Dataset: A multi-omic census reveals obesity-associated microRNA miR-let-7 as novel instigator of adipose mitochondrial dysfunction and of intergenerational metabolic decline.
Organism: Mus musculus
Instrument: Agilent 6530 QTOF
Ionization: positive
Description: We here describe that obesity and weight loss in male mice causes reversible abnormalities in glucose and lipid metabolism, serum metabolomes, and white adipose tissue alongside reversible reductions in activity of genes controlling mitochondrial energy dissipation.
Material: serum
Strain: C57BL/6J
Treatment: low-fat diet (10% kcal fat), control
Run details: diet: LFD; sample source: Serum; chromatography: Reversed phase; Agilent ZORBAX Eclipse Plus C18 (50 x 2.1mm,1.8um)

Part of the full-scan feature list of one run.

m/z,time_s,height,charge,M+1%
724.801,53,1.5e3,-,-
192.081,53,8.1e2,-,-
1048.752,53,3.7e3,-,-
174.939,53,3.0e3,-,-
531.012,53,2.2e3,-,-
408.919,53,1.8e3,-,-
666.990,53,1.3e3,-,-
802.955,53,1.1e3,-,-
734.970,53,9.8e2,-,-
696.842,53,6.8e2,-,-
310.913,53,3.5e3,-,-
514.875,53,3.4e3,-,-
244.925,53,1.6e3,-,-
122.923,53,1.5e3,-,-
142.948,54,2.2e3,-,-
322.886,54,1.9e3,-,-
284.911,54,4.0e3,-,-
546.832,54,3.8e3,-,-
478.845,54,3.3e3,-,-
480.841,54,2.7e3,-,-
354.897,54,2.4e3,-,-
150.932,54,9.9e2,-,-
342.871,54,3.7e3,-,-
274.882,54,3.4e3,-,-
400.826,54,3.1e3,-,-
402.825,54,3.0e3,-,-
468.815,54,2.1e3,-,-
344.865,54,2.1e3,-,-
148.936,54,2.1e3,-,-
596.757,54,2.0e3,-,-
538.800,54,1.9e3,-,-
470.813,54,1.9e3,-,-
526.771,54,1.7e3,-,-
530.765,54,1.1e3,-,-
612.737,54,9.9e2,-,-
266.849,55,3.0e3,-,-
392.796,55,2.5e3,-,-
460.782,55,1.9e3,-,-
322.812,55,1.6e3,-,-
518.742,55,1.6e3,-,-
224.870,55,1.5e3,-,-
578.693,55,1.3e3,-,-
534.718,55,7.8e2,-,-
476.765,55,7.6e2,-,-
211.142,55,3.2e3,-,-
332.840,55,1.9e3,-,-
324.809,55,1.7e3,-,-
382.766,55,1.7e3,-,-
152.068,55,1.6e3,-,-
576.700,55,1.3e3,-,-
510.710,55,1.2e3,-,-
458.785,55,1.2e3,-,-
566.675,55,1.0e3,-,-
380.769,55,9.7e2,-,-
268.847,55,9.5e2,-,-
696.607,55,7.1e2,-,-
694.608,55,7.1e2,-,-
526.684,55,6.9e2,-,-
264.853,55,2.7e3,-,-
390.798,55,2.2e3,-,-
508.710,55,1.4e3,-,-
384.764,55,1.4e3,-,-
448.757,55,1.2e3,-,-
692.611,55,7.4e2,-,-
326.804,55,7.1e2,-,-
450.751,56,1.6e3,-,-
624.631,56,7.6e2,-,-
626.627,56,7.0e2,-,-
348.079,56,2.4e3,-,-
189.160,56,1.9e3,-,-
568.670,56,1.0e3,-,-
113.021,56,3.4e3,-,-
271.040,57,1.7e3,-,-
112.896,57,1.5e3,-,-
440.722,57,1.3e3,-,-
364.922,57,7.7e2,-,-
398.751,57,7.5e2,-,-
138.906,57,3.3e3,-,-
140.903,57,2.2e3,-,-
200.858,57,1.8e3,-,-
88.076,57,1.7e3,-,-
164.030,57,1.7e3,-,-
780.447,57,1.2e3,-,-
249.000,57,1.2e3,-,-
188.175,57,1.0e3,-,-
114.893,57,9.2e2,-,-
60.082,57,9.2e2,-,-
105.194,57,9.1e2,-,-
904.550,57,8.7e2,-,-
345.860,57,8.3e2,-,-
858.577,57,8.0e2,-,-
784.436,57,6.8e2,-,-
185.034,57,4.1e3,-,-
169.986,57,3.3e3,-,-
148.004,57,3.3e3,-,-
496.839,57,3.1e3,-,-
492.845,57,2.8e3,-,-
372.738,57,2.8e3,-,-
258.818,57,2.7e3,-,-
430.696,57,2.5e3,-,-
98.919,57,2.3e3,-,-
221.028,57,2.3e3,-,-
314.781,57,2.0e3,-,-
151.048,57,1.7e3,-,-
316.777,57,1.6e3,-,-
152.033,57,1.6e3,-,-
490.651,57,1.6e3,-,-
312.783,57,1.5e3,-,-
448.670,57,1.4e3,-,-
492.649,57,1.3e3,-,-
488.655,57,1.3e3,-,-
550.605,57,1.3e3,-,-
212.839,57,1.3e3,-,-
506.628,57,1.2e3,-,-
214.838,57,1.2e3,-,-
330.753,57,1.2e3,-,-
610.761,57,1.1e3,-,-
265.113,57,1.1e3,-,-
390.710,57,1.1e3,-,-
564.588,57,1.0e3,-,-
786.621,57,1.0e3,-,-
842.588,57,1.0e3,-,-
904.538,57,9.3e2,-,-
800.410,57,9.1e2,-,-
848.583,57,9.0e2,-,-
227.943,57,8.9e2,-,-
906.533,57,8.7e2,-,-
668.727,57,8.4e2,-,-
392.903,57,8.4e2,-,-
274.790,57,8.1e2,-,-
512.814,57,7.9e2,-,-
216.834,57,7.1e2,-,-
494.843,58,3.8e3,-,-
378.925,58,3.7e3,-,-
85.029,58,3.0e3,-,-
263.009,58,2.8e3,-,-
127.039,58,2.8e3,-,-
432.694,58,2.5e3,-,-
177.134,58,2.4e3,-,-
97.028,58,2.2e3,-,-
374.735,58,1.9e3,-,-
102.056,58,1.9e3,-,-
159.077,58,1.5e3,-,-
370.740,58,1.5e3,-,-
548.613,58,1.4e3,-,-
186.071,58,1.3e3,-,-
612.753,58,1.2e3,-,-
434.693,58,1.2e3,-,-
670.714,58,1.1e3,-,-
84.045,58,1.1e3,-,-
844.592,58,1.1e3,-,-
178.059,58,1.1e3,-,-
554.798,58,1.1e3,-,-
109.028,58,1.1e3,-,-
441.077,58,8.9e2,-,-
862.562,58,8.7e2,-,-
922.512,58,8.3e2,-,-
784.631,58,7.2e2,-,-
292.198,58,2.8e3,-,-
126.023,58,1.5e3,-,-
163.059,58,1.4e3,-,-
272.795,58,1.3e3,-,-
69.034,58,1.1e3,-,-
74.060,58,1.1e3,-,-
158.041,58,9.4e2,-,-
99.044,58,8.3e2,-,-
918.524,58,8.1e2,-,-
798.424,58,7.1e2,-,-
376.928,58,4.2e3,-,-
245.076,58,4.1e3,-,-
323.004,58,2.2e3,-,-
142.946,58,1.5e3,-,-
214.057,58,1.5e3,-,-
562.593,58,7.5e2,-,-
320.132,59,2.9e3,-,-
103.040,59,1.3e3,-,-
428.699,59,1.0e3,-,-
332.751,59,6.8e2,-,-
386.715,59,6.7e2,-,-
141.071,59,2.8e3,-,-
263.082,59,1.7e3,-,-
388.713,59,1.5e3,-,-
125.021,59,1.2e3,-,-
510.817,59,1.0e3,-,-
270.797,59,9.7e2,-,-
370.744,59,9.6e2,-,-
280.846,59,7.6e2,-,-
392.709,59,7.4e2,-,-
564.580,59,7.1e2,-,-
301.175,59,2.1e3,-,-
157.097,59,1.7e3,-,-
316.113,59,1.3e3,-,-
102.088,59,1.0e3,-,-
334.118,59,7.1e2,-,-
200.069,60,2.9e3,-,-
122.061,60,2.8e3,-,-
320.228,60,2.2e3,-,-
380.925,60,1.4e3,-,-
191.148,60,1.2e3,-,-
239.159,60,7.3e2,-,-
449.077,60,3.1e3,1,20
515.023,60,1.1e3,-,-
385.118,60,1.1e3,-,-
172.033,60,9.5e2,-,-
572.981,60,8.9e2,-,-
131.081,60,6.9e2,-,-
471.059,60,2.2e3,-,-
493.043,60,1.5e3,-,-
285.129,60,1.3e3,-,-
298.103,60,1.1e3,-,-
212.019,60,1.1e3,-,-
315.162,60,1.0e3,-,-
291.953,60,7.4e2,-,-
104.070,61,3.2e3,-,-
90.055,61,2.2e3,-,-
176.041,61,2.1e3,-,-
323.000,61,1.7e3,-,-
365.107,61,9.8e2,-,-
238.992,61,9.4e2,-,-
138.053,61,4.0e3,-,-
115.039,61,3.2e3,-,-
181.026,61,1.8e3,-,-
58.066,61,1.5e3,-,-
370.738,61,9.5e2,-,-
151.050,61,8.8e2,-,-
150.113,61,7.4e2,-,-
70.066,61,3.8e3,-,-
244.079,61,1.4e3,-,-
380.930,61,1.2e3,-,-
152.029,61,1.0e3,-,-
365.101,61,1.0e3,-,-
160.035,61,8.3e2,-,-
404.939,61,8.2e2,-,-
200.861,62,1.4e3,-,-
206.043,62,1.4e3,-,-
221.034,62,1.2e3,-,-
228.024,62,9.2e2,-,-
498.833,62,8.8e2,-,-
173.042,62,7.2e2,-,-
328.993,62,6.9e2,-,-
273.049,62,2.8e3,-,-
338.796,62,1.0e3,-,-
263.078,63,1.4e3,-,-
460.897,63,8.9e2,-,-
398.759,63,7.0e2,-,-
434.698,63,6.7e2,-,-
129.078,63,2.5e3,-,-
402.941,63,2.2e3,-,-
191.045,63,2.1e3,-,-
280.841,63,1.9e3,-,-
492.848,63,1.4e3,-,-
208.891,63,1.2e3,-,-
185.040,63,1.1e3,-,-
380.210,63,1.0e3,-,-
171.078,63,9.2e2,-,-
209.018,63,8.9e2,-,-
232.140,63,7.7e2,-,-
694.737,63,7.6e2,-,-
396.210,63,6.8e2,-,-
144.067,63,4.2e3,-,-
366.224,63,3.8e3,-,-
250.152,63,3.3e3,1,23
198.090,63,2.3e3,-,-
344.984,63,2.1e3,-,-
382.218,63,1.3e3,-,-
231.134,63,1.3e3,-,-
247.130,63,1.1e3,-,-
456.709,63,1.0e3,-,-
287.121,63,9.6e2,-,-
518.857,63,9.6e2,-,-
98.060,63,9.2e2,-,-
448.666,63,8.7e2,-,-
578.817,63,8.2e2,-,-
188.128,64,2.5e3,-,-
155.056,64,2.3e3,-,-
396.757,64,8.1e2,-,-
127.041,64,8.6e2,-,-
263.006,64,8.0e2,-,-
572.628,64,6.9e2,-,-
222.882,64,3.0e3,-,-
191.041,64,2.2e3,-,-
206.895,64,1.8e3,-,-
340.797,64,1.3e3,-,-
520.856,64,1.1e3,-,-
191.144,64,1.0e3,-,-
943.991,65,3.1e3,1,24
120.988,65,2.4e3,-,-
263.075,65,1.8e3,-,-
282.838,65,1.5e3,-,-
224.129,65,9.5e2,-,-
456.717,65,8.1e2,-,-
214.837,65,7.8e2,-,-
330.073,65,7.6e2,-,-
102.126,65,6.9e2,-,-
119.016,65,2.2e3,-,-
180.897,65,1.5e3,-,-
271.037,65,1.3e3,-,-
458.713,65,8.1e2,-,-
148.935,65,7.6e2,-,-
176.110,65,2.9e3,-,-
150.112,65,2.8e3,-,-
148.097,65,2.3e3,-,-
259.093,65,1.9e3,-,-
128.102,65,9.9e2,-,-
247.022,65,9.2e2,-,-
238.854,65,9.1e2,-,-
152.033,65,7.3e2,-,-
249.027,65,6.9e2,-,-
959.962,66,8.7e2,-,-
127.046,66,7.7e2,-,-
218.923,66,7.6e2,-,-
567.907,66,6.9e2,-,-
293.171,66,1.5e3,-,-
205.060,66,1.1e3,-,-
451.991,66,9.7e2,-,-
414.016,66,7.7e2,-,-
229.119,66,3.2e3,-,-
449.991,66,2.2e3,-,-
120.066,66,1.9e3,-,-
224.877,66,1.2e3,-,-
511.986,66,8.7e2,-,-
509.945,66,8.7e2,-,-
533.961,66,8.2e2,-,-
572.090,66,8.0e2,-,-
230.991,66,7.9e2,-,-
340.793,66,7.7e2,-,-
305.150,66,6.9e2,-,-
156.075,67,2.1e3,-,-
130.121,67,1.6e3,-,-
142.049,67,1.4e3,-,-
507.953,67,1.2e3,-,-
189.158,67,1.1e3,-,-
511.979,67,1.1e3,-,-
170.085,67,9.7e2,-,-
490.002,67,9.3e2,-,-
90.977,67,2.5e3,-,-
88.077,67,1.4e3,-,-
130.117,67,1.1e3,-,-
226.951,67,8.9e2,-,-
232.906,67,8.8e2,-,-
219.139,67,8.7e2,-,-
258.821,67,7.5e2,-,-
165.012,67,2.4e3,-,-
344.980,67,1.4e3,-,-
184.095,67,1.3e3,-,-
261.009,67,1.3e3,-,-
178.121,67,1.1e3,-,-
306.855,67,9.3e2,-,-
214.055,67,6.6e2,-,-
271.042,68,1.1e3,-,-
224.881,68,7.7e2,-,-
282.049,68,3.2e3,-,-
212.102,68,2.6e3,-,-
162.986,68,2.2e3,-,-
357.151,68,2.2e3,-,-
509.161,68,8.8e2,-,-
178.125,68,8.2e2,-,-
487.178,68,3.3e3,1,33
349.168,68,2.1e3,-,-
174.087,68,1.4e3,-,-
324.034,68,1.0e3,-,-
197.052,68,9.5e2,-,-
174.149,69,2.2e3,-,-
247.165,69,1.7e3,-,-
185.039,69,1.1e3,-,-
277.104,69,9.4e2,-,-
170.088,69,8.8e2,-,-
527.977,69,8.0e2,-,-
141.065,69,2.8e3,-,-
381.038,69,1.9e3,-,-
126.020,69,1.0e3,-,-
185.043,69,9.7e2,-,-
365.070,69,8.4e2,-,-
375.051,70,1.5e3,-,-
316.900,70,9.7e2,-,-
65.019,70,9.0e2,-,-
152.052,70,8.8e2,-,-
248.116,70,8.3e2,-,-
564.029,70,8.2e2,-,-
498.920,70,6.8e2,-,-
356.976,70,2.8e3,-,-
236.996,70,2.6e3,-,-
192.032,70,2.6e3,-,-
334.995,70,2.5e3,-,-
408.025,70,2.1e3,-,-
148.960,70,1.5e3,-,-
260.932,70,1.3e3,-,-
194.968,70,2.1e3,-,-
298.945,70,1.7e3,-,-
190.945,70,1.3e3,-,-
377.004,70,1.2e3,-,-
106.049,70,1.2e3,-,-
141.017,70,9.7e2,-,-
386.048,71,3.7e3,1,31
101.061,71,2.7e3,-,-
177.039,71,2.0e3,-,-
157.010,71,1.5e3,-,-
216.949,71,1.2e3,-,-
198.090,71,1.0e3,-,-
242.987,71,8.9e2,-,-
